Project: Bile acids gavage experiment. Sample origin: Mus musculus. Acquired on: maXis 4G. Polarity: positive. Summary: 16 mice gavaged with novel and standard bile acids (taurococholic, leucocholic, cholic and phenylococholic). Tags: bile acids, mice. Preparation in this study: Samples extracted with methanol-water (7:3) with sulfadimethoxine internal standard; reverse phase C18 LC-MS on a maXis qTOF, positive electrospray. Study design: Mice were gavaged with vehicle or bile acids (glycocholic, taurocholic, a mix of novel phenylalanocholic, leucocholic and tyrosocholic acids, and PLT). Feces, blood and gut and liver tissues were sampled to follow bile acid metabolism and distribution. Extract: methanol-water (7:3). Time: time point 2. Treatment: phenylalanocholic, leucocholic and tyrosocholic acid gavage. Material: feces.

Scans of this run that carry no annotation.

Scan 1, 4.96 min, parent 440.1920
117.0400 8
125.0979 3
135.1217 3
145.0299 39
147.0399 4
150.1016 3
151.0782 3
159.1173 2
168.1063 3
177.0556 100
178.0578 12
179.0588 4
193.1167 3
202.0632 2
205.1220 2
253.1910 3
277.1811 6
279.1596 2
287.2047 4
290.1312 3
295.1500 4
303.1738 3
308.0634 3
309.0681 3
319.0705 2
319.2521 2
325.1058 12
351.0856 14
352.0912 3
355.2669 4
387.2342 3
388.2534 3
413.1980 3
422.1577 5
437.3051 5
438.2852 8

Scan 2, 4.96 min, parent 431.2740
98.9899 7
107.0919 21
109.1020 13
118.0884 8
120.0885 14
125.0700 7
125.0998 11
126.0557 7
131.0909 10
133.1010 13
135.1210 9
143.0838 8
145.1024 10
146.1059 12
150.0604 6
159.1165 11
160.1212 7
162.1090 9
171.1176 10
173.1340 17
183.0803 9
184.0857 7
185.1307 9
189.1259 8
213.1630 8
214.1636 7
255.2110 10
262.1153 8
275.1981 7
285.2249 7
319.2443 7
345.2866 7
355.2660 12
367.1796 7
411.2283 8
431.2736 100

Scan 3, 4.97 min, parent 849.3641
107.0914 8
147.0461 13
149.0632 10
177.0579 100
178.0576 15
213.1277 9
215.1086 11
215.1312 9
235.1416 9
261.1475 9
273.1064 10
319.2427 11
337.2502 15
355.2601 60
356.2623 13
373.2721 64
374.2759 13
387.2495 11
405.1870 10
421.2541 7
431.2740 70
432.2813 22
437.1258 8
439.1886 28
440.2088 29
442.1667 9
442.2188 13
465.1745 9
515.3330 10
527.2871 11
673.3204 17
703.3348 19
705.3443 8
807.9994 13
809.0088 12
849.3703 13

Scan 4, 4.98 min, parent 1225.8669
355.2598 9
373.2710 30
374.2743 8
391.2818 26
392.2859 7
409.2911 13
410.2957 4
817.5803 100
818.5832 51
819.5858 14
820.5950 2

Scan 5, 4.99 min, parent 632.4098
82.0749 4
161.1348 4
173.1366 7
201.1685 6
223.0892 6
225.1112 10
226.1093 4
243.1896 4
261.1836 4
263.1414 4
313.2160 4
315.1622 5
337.2477 16
338.2452 5
348.2133 5
355.2601 100
356.2635 21
357.2711 7
373.2721 40
374.2714 20
391.2803 7
409.2897 4
429.2292 7
431.2247 6
431.2742 84
432.2783 17
435.2480 6
447.2453 6
450.2905 4
465.2411 7
483.2680 4
528.2256 4
615.3516 5
629.3004 4
630.2811 9
632.4133 26

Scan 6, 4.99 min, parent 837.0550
355.2616 8
373.2723 17
374.2756 4
391.2819 5
426.3186 13
427.3220 4
431.2743 100
432.2769 18
449.2851 4
512.2709 4
632.4117 11
632.9125 9
633.4113 4
837.0568 4

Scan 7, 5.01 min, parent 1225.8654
355.2612 14
356.2717 3
373.2729 63
374.2796 9
375.2802 3
391.2827 41
392.2852 12
395.2879 2
407.2829 5
409.2952 16
410.2980 3
431.2794 3
799.5668 4
817.5844 100
818.5896 43
819.5916 14
820.5989 2

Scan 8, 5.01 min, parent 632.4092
159.1177 9
161.1361 12
177.0569 9
194.1304 9
217.1566 10
225.1057 9
241.1936 7
246.0418 7
247.1432 11
311.1965 9
325.2057 7
337.2552 10
355.2596 100
356.2641 42
357.2732 6
373.2108 9
373.2714 46
374.2786 7
375.2303 6
377.2218 7
386.1617 7
391.2917 9
431.2737 51
432.2738 14
435.2439 8
457.2951 6
465.2531 14
473.3029 8
533.2577 8
534.2272 10
536.2292 22
554.2421 8
589.2834 7
629.3157 7
630.3214 11
632.4137 21

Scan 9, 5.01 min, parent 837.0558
355.2599 6
373.2694 11
374.2730 3
391.2834 4
426.3176 7
427.3193 3
429.2605 4
431.2739 100
432.2773 17
449.2833 4
472.2949 2

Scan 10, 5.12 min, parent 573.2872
111.0483 10
114.0594 7
116.0723 20
120.0798 16
154.0555 13
170.0831 11
176.0707 6
177.0565 11
187.0309 7
189.1619 8
199.0673 10
204.0967 7
209.0773 10
221.1287 8
237.1101 8
239.1340 7
242.0418 10
249.1814 8
263.1409 16
265.1558 7
267.1729 8
283.1646 100
284.1767 16
285.1783 9
298.1220 8
305.1494 7
311.1566 32
316.1453 6
352.0958 7
395.2914 7
483.2559 9
509.3562 10
529.3042 7
543.2556 7
556.2604 7
571.3033 10

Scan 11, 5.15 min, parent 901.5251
147.1142 13
217.1429 8
245.1309 8
246.1351 6
270.0716 5
359.3238 7
373.2644 25
374.2770 6
379.2943 17
383.3227 5
391.2856 15
392.2973 9
425.2907 5
427.1673 5
427.3284 5
431.2796 7
440.2845 6
471.2716 6
473.2765 8
479.3023 7
488.3082 6
491.3115 100
492.1273 6
492.3224 28
493.2394 10
493.3206 18
494.3268 6
495.2371 8
495.2950 10
497.2771 7
506.3173 5
512.2687 11
516.2108 7
855.5261 30
856.5161 8
901.5362 41

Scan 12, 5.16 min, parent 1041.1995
355.2630 12
373.2765 25
374.2770 16
391.2813 46
392.2796 7
425.2082 6
431.2657 11
544.2748 5
616.2227 13
618.2357 12
630.2950 8
631.3801 5
632.4135 97
632.9125 100
633.3144 6
633.4119 37
633.9156 7
634.4028 5
634.9049 8
635.2012 15
642.4144 5
817.5655 7
818.5854 13
836.0670 5
836.5609 67
836.9479 6
837.0626 74
837.5576 40
838.0522 7
838.5729 12
839.5548 8
839.6014 6
861.5538 18
862.5448 7
863.5571 6
944.5287 5

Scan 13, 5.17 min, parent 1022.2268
355.2625 10
356.2663 4
373.2728 51
374.2761 16
391.2839 100
392.2845 29
393.2916 4
520.2688 2
611.2655 2
613.2861 6
615.3073 2
616.2264 5
618.2336 3
799.5673 3
817.5818 51
818.5898 26
819.5954 6

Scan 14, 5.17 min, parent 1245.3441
207.0627 2
373.2769 10
391.2853 11
392.2728 4
392.2987 4
426.3172 26
427.3230 13
428.3293 3
431.2025 4
431.2746 48
432.2798 7
433.2705 3
449.2859 4
604.3106 2
632.4011 3
633.4185 3
800.5803 3
817.5761 15
818.5768 7
819.4172 3
819.5924 2
835.4307 3
836.4139 2
836.5639 16
837.0557 21
837.5548 13
838.0549 4
838.5496 3
839.5617 100
840.4907 3
840.5665 58
841.5689 14
861.4369 2
861.5471 4
1041.6918 3

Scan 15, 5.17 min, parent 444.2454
94.0704 4
96.0849 3
107.0891 2
110.0974 2
112.0826 4
118.0874 6
120.0853 4
122.0624 18
122.1002 2
130.0524 2
135.1188 2
136.0796 3
137.0658 3
138.0944 100
139.0965 11
140.1118 12
148.0811 3
150.1351 5
151.1018 3
151.1249 2
159.1180 2
160.0444 3
170.1004 3
207.1495 25
223.1799 4
228.0493 7
235.1451 4
236.1474 3
251.1754 32
252.1785 5
267.1703 2
279.1725 4
280.1721 2
429.2353 2
444.2417 2

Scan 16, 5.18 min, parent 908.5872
263.1349 2
355.2564 5
373.2760 4
391.2839 2
431.2757 6
464.2810 100
465.2830 30
466.2820 8
482.2885 25
483.2953 9
499.3032 2
500.1946 2
500.3043 21
501.2360 2
501.3112 9
503.3022 3
504.3040 2

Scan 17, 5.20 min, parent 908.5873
169.0956 5
177.0574 4
187.0592 4
190.0832 5
232.0407 4
281.1471 5
311.2044 4
319.2444 5
337.2549 6
354.2164 5
355.2546 6
356.2630 5
387.2081 7
431.2747 15
451.2316 4
462.2721 6
463.2634 5
464.2827 100
465.2827 31
466.2780 7
467.2917 5
480.2756 6
482.2910 32
483.2818 10
499.2139 6
500.3032 36
501.3149 11
502.2276 6
502.2824 5
502.3170 6
503.2763 6
524.2690 5
528.2949 5
534.2158 4
538.2642 4
544.2318 4

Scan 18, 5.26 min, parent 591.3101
124.0799 10
139.0373 5
172.9456 7
175.1164 8
180.0939 7
183.0279 24
201.0314 8
208.0658 18
220.1076 5
227.1419 6
228.1429 6
241.1231 5
253.1700 9
283.2071 10
321.1102 7
335.2332 14
337.2429 10
345.1471 10
346.1389 6
348.2017 5
353.1560 5
380.1632 5
413.2627 100
414.2679 46
415.2704 6
431.2631 7
432.2873 5
460.2000 7
460.2459 17
462.2451 6
465.2523 14
478.2621 15
483.2538 5
484.2603 6
500.2059 5
591.3090 20

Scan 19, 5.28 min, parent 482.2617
86.1015 12
111.0834 5
121.1125 7
130.0692 9
132.0837 9
133.1056 9
135.0516 6
137.0489 6
158.0972 30
159.1037 8
160.0745 7
166.0871 7
169.0731 8
169.1364 10
173.1372 7
176.1082 100
177.1167 8
188.1449 24
189.1623 9
203.1130 16
212.1073 7
245.1604 11
263.2060 6
277.2148 6
279.1589 10
289.1866 57
290.1964 8
306.0433 6
317.1906 14
335.1909 9
353.2079 8
411.1761 11
427.2476 9
448.2317 7
463.1541 6
467.2414 6

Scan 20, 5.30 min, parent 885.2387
109.0336 1
120.0866 2
127.0436 2
130.0942 1
177.0574 12
178.0611 2
179.0635 2
183.0695 1
215.1467 2
229.0686 1
258.1101 2
265.1543 1
283.1588 1
320.2319 1
324.1080 1
329.0879 2
333.0788 1
337.2601 2
343.0740 10
344.0817 2
373.2812 3
385.0893 2
431.2588 2
441.2176 1
462.2668 2
484.1697 1
555.3094 1
558.1691 2
559.1680 1
579.1516 8
580.1797 3
597.1566 2
666.3654 2
775.2313 1
870.3210 1
885.2427 100

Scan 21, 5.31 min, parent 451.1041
109.0326 7
144.1039 6
145.0310 21
146.0259 5
149.1014 9
162.1046 7
162.1339 6
169.0528 7
173.0129 5
175.1247 7
177.0559 100
178.0577 6
187.0595 5
191.1100 5
195.1394 5
219.0012 5
223.1349 6
232.1799 9
255.1722 5
259.0587 5
259.1805 8
261.0248 15
269.0382 7
285.0320 5
287.0418 18
321.0369 5
341.2401 5
345.2651 6
356.2623 5
377.0576 5
395.0587 5
419.0612 6
420.0687 5
437.0739 9
448.9900 5
449.2726 8

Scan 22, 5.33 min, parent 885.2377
111.0312 3
169.0493 6
175.0276 3
177.0558 24
178.0542 3
179.0590 3
232.0766 3
275.1972 3
284.0823 3
291.1388 5
343.0789 9
344.0794 5
346.0970 3
377.2424 3
412.1761 3
424.1284 3
431.2770 4
435.1758 3
439.1949 3
462.2581 4
487.2525 3
494.2657 4
496.1591 3
496.2927 3
509.2654 3
536.2290 6
539.2941 3
579.1437 5
580.1517 3
597.1516 3
617.2317 3
666.3695 3
870.4376 3
883.3375 3
883.4385 3
885.2437 100

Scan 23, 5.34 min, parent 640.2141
133.1069 7
145.0263 7
155.1188 6
175.1501 5
177.0550 6
180.1016 7
185.1115 5
191.1519 5
221.1449 5
296.2073 7
312.1327 7
356.2718 7
375.1402 5
383.2619 5
395.2619 6
413.1655 5
431.2717 5
435.1545 6
443.1641 5
462.2660 11
469.2340 5
522.2476 10
524.2272 6
526.1525 6
537.2358 8
540.2327 20
541.2437 6
542.1901 7
542.2477 100
543.2522 35
544.2498 6
558.2438 8
560.2535 7
561.2784 6
620.4059 6
638.3826 7

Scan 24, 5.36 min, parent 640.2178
100.0257 7
116.0740 9
148.0499 6
161.1368 7
169.0862 7
180.1112 9
187.0764 6
204.1198 7
208.1057 7
231.1238 6
273.2127 8
279.2074 6
295.1153 8
318.2142 6
337.2563 7
371.2910 6
413.2274 7
421.1853 8
429.2625 7
455.1321 8
483.2782 6
512.2618 6
518.1769 6
521.2690 10
522.2396 7
524.2484 6
539.2482 9
540.2419 12
542.2498 100
543.2518 24
544.2534 16
557.2559 10
558.2361 11
561.2950 6
578.1940 6
598.7059 8

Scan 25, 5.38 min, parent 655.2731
126.0561 6
131.0547 4
131.0826 4
177.0529 10
183.0665 5
191.1126 6
193.0878 4
209.1287 4
216.0784 4
251.1401 5
265.1981 7
279.2324 6
302.1182 5
315.1615 5
337.2550 8
353.2508 5
355.2546 14
356.2568 7
371.2110 4
373.2773 4
382.1805 5
395.2501 5
396.2516 6
479.2412 5
495.2211 4
498.1492 4
536.2245 12
537.2318 6
540.2344 5
542.2480 14
576.2283 5
613.4247 5
637.2898 5
639.1741 4
640.1550 4
655.2757 100

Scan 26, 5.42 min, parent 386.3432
85.0701 5
93.0765 6
95.0894 5
96.0927 5
97.0923 5
97.1046 9
105.0756 4
109.1061 11
111.1205 5
121.1052 20
123.0849 6
123.1204 10
128.1098 7
131.0881 7
135.1181 12
140.1161 8
145.1099 10
147.1210 7
148.1263 5
175.0928 5
183.1270 5
189.1283 5
197.1048 5
200.1104 5
202.1314 5
202.2158 7
203.2164 5
227.1284 5
233.2236 11
244.1471 5
280.2637 5
332.2928 9
350.3056 100
351.3086 31
367.3327 24
368.3373 9

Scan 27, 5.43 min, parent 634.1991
116.0793 7
117.0739 5
135.0933 7
137.0666 7
144.0441 6
147.1161 7
148.0022 5
154.1311 5
167.0779 7
180.1079 11
192.0608 5
213.1234 6
215.1352 5
233.1644 8
264.1192 7
267.0855 6
299.1373 6
317.1745 5
332.0617 5
337.2497 11
347.1252 5
395.2836 5
484.2485 15
500.2162 6
502.2503 13
520.2766 24
521.2637 7
535.2234 7
536.2357 100
537.2372 29
538.2443 19
539.2592 6
542.2546 6
552.2609 6
554.2418 15
630.3752 6

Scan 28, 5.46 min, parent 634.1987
116.0767 7
120.0839 10
123.0846 9
131.0065 5
140.1091 6
145.0351 6
148.0059 24
157.0930 5
162.0574 8
172.9467 7
189.1676 8
221.1754 6
271.1339 6
299.1928 5
311.0981 5
324.1755 5
345.2301 6
371.2098 6
395.2518 13
413.2615 6
427.1615 6
465.2623 6
484.2417 9
502.2526 21
512.1984 7
518.2235 6
520.2623 21
534.2109 9
535.2092 10
536.2347 100
537.1631 5
537.2394 29
538.2348 12
554.2479 6
561.1411 6
632.4016 7

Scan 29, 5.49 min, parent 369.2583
85.0712 6
88.0454 5
91.0599 5
98.9786 5
120.0448 8
121.0682 5
123.0461 6
137.1022 6
141.0729 8
141.1389 7
142.0886 6
147.0757 5
147.1118 7
151.1025 5
154.1223 5
163.1151 12
171.1183 5
177.1288 5
183.0435 5
188.9779 7
195.0899 5
197.1388 6
198.1262 5
202.1570 5
203.0600 5
222.1599 7
229.0474 5
237.1639 5
249.1482 7
283.9963 5
311.9528 6
315.2144 5
339.2122 5
353.9791 5
369.2575 100

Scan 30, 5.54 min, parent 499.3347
107.0910 2
126.0238 10
147.1199 3
151.0755 7
159.1190 4
183.1870 3
191.1012 2
191.1332 3
199.1556 3
208.0624 5
209.1132 6
210.1437 2
215.1844 2
247.1708 3
255.1716 6
256.1747 12
257.1785 3
275.1968 3
319.2396 3
327.1961 3
333.2352 4
334.2435 3
335.2295 2
337.2554 3
349.1646 2
352.1602 2
367.2399 3
413.2654 9
415.2549 3
433.3203 2
462.2706 5
464.2799 3
478.3260 3
481.3185 4
497.3204 16
499.3381 100

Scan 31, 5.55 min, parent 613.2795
86.1019 6
105.0773 11
123.0601 7
144.0850 6
149.1308 7
159.1167 7
175.1107 6
195.1407 8
199.1486 6
201.1580 6
202.0826 50
208.0670 9
209.1253 6
215.1814 6
227.1428 8
265.1432 8
313.1491 100
314.1630 7
319.2586 9
325.1482 22
326.1477 12
337.2519 11
355.2477 9
365.1534 6
449.2547 7
462.2620 100
463.2679 36
464.2594 10
480.2690 9
481.2809 6
489.3719 7
490.2366 8
498.2771 10
536.2336 6
593.3323 7
611.3616 9

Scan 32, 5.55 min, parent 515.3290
126.0271 5
139.0495 4
142.9472 4
147.1199 8
148.0094 5
156.0931 4
170.1020 7
175.1446 4
177.0583 5
180.1000 20
184.0727 4
198.1119 5
223.1567 7
225.1104 20
226.1188 7
234.9754 4
259.1442 7
320.2341 5
321.2563 5
329.1178 4
347.1221 5
365.1378 7
374.2363 4
390.1779 4
395.2143 6
405.1967 5
413.2353 26
431.2472 33
449.2565 23
450.2559 4
467.2722 10
472.2975 5
497.3155 9
513.3097 14
513.3461 9
515.3323 100

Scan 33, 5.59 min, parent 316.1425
81.0745 3
95.0866 3
120.0839 4
133.1043 5
135.0826 4
135.1216 3
138.0923 9
147.1177 5
159.1178 3
161.1330 3
166.0871 6
178.0652 4
179.1412 4
180.0764 8
180.1029 100
181.1043 15
193.1574 3
196.0630 4
197.0711 5
200.0599 3
204.0336 5
222.0374 5
224.0585 6
228.0492 5
240.0540 28
241.0599 6
241.1687 3
242.0696 15
243.0706 4
245.2216 6
247.1116 3
258.0638 28
272.0767 4
300.0660 4
303.1721 3
311.0655 3

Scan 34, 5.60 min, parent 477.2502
86.1041 6
111.1241 7
126.0253 7
149.0623 7
149.0963 6
175.1171 7
177.0211 6
177.0518 7
180.1049 33
189.1232 6
199.0874 6
204.0410 8
219.1053 6
237.1653 6
242.0679 9
251.0955 13
258.0670 6
303.1801 9
340.6501 6
341.2443 8
347.1259 11
350.1423 7
353.1953 6
365.1518 6
373.2206 6
395.2265 6
411.2362 6
413.2272 16
414.2375 6
431.2450 44
432.2525 19
449.2552 100
450.2613 19
465.2458 7
466.2498 6
467.2625 15

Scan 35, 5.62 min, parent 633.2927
148.0080 18
180.1004 100
181.1040 12
189.1680 12
201.1611 10
221.2208 8
242.0558 10
263.2298 21
281.2366 17
303.1688 18
331.1252 11
347.1270 31
349.1471 12
355.1173 11
365.1396 53
366.1319 16
367.1468 45
368.1568 11
373.2158 10
454.1923 25
455.2021 8
472.1979 8
484.2667 14
491.3080 9
502.2251 11
508.2069 18
510.2102 17
520.2750 15
521.2744 9
536.2291 59
537.2297 18
551.2198 8
554.2322 8
631.2786 8
631.3521 13
633.3004 37

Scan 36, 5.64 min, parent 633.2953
159.0854 6
177.0933 6
180.1030 68
303.1728 11
304.1735 7
313.1449 6
329.1223 17
337.2529 6
347.1323 27
348.1310 10
349.1363 9
365.1374 100
366.1533 6
367.1474 24
368.1546 6
377.1319 9
383.1325 8
400.1348 8
401.1263 8
454.2072 11
455.2123 7
455.3065 9
484.2458 13
500.2014 7
502.2619 21
506.1873 13
508.2077 20
509.2129 11
510.1946 6
510.2297 12
520.2682 24
536.2369 57
537.2393 19
538.2413 9
631.2829 23
633.2948 27

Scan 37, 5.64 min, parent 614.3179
180.1025 25
181.1055 3
202.0841 18
303.1698 21
304.1722 6
313.1508 100
314.1543 19
315.1664 20
325.1499 65
326.1516 10
327.1679 6
462.2686 8
480.2771 5
481.2766 2
490.2295 8
498.2922 5
502.2611 2
520.2678 5
536.2383 3

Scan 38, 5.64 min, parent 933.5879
180.1013 20
207.0656 6
263.1486 6
303.1661 16
313.1521 16
315.1652 14
325.1527 18
326.1542 9
327.1631 8
328.1677 6
406.1576 6
415.2105 9
441.2868 6
443.2686 6
490.2137 6
512.2901 6
513.3408 8
515.2982 6
520.2642 16
521.2721 9
538.2664 11
557.3207 7
562.8013 7
575.2385 6
613.7371 6
615.2224 11
615.3110 100
616.3134 51
617.2717 11
617.3237 98
618.3256 22
619.3397 48
620.3332 8
633.2967 7
637.3106 10
647.2342 6

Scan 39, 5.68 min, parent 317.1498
91.0594 2
97.0917 2
102.0941 2
124.0788 2
133.1062 3
138.0908 5
139.1256 2
147.1192 2
177.0493 2
180.1037 100
181.1039 15
196.0681 5
204.0336 8
205.1565 2
206.0458 5
213.1665 2
214.0748 3
216.0982 3
222.0184 2
224.0632 8
240.0531 24
242.0681 15
254.0693 3
258.0634 10
259.0645 3
282.0267 6

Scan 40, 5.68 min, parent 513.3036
180.1029 100
181.1085 9
210.0858 5
225.1096 8
257.1697 5
285.1587 5
303.1681 35
304.1768 6
305.1868 4
329.1240 4
331.1306 6
347.1277 18
348.1338 6
349.1345 5
357.2786 5
365.1346 24
366.1404 11
367.1542 22
367.1959 8
373.1389 4
392.1129 5
413.2114 10
413.2618 6
414.2132 8
427.2417 5
429.2264 5
437.2256 4
449.2616 4
465.2542 21
466.2584 4
467.2657 4
493.2392 9
496.3162 7
510.2568 45
511.2587 29
511.2903 23
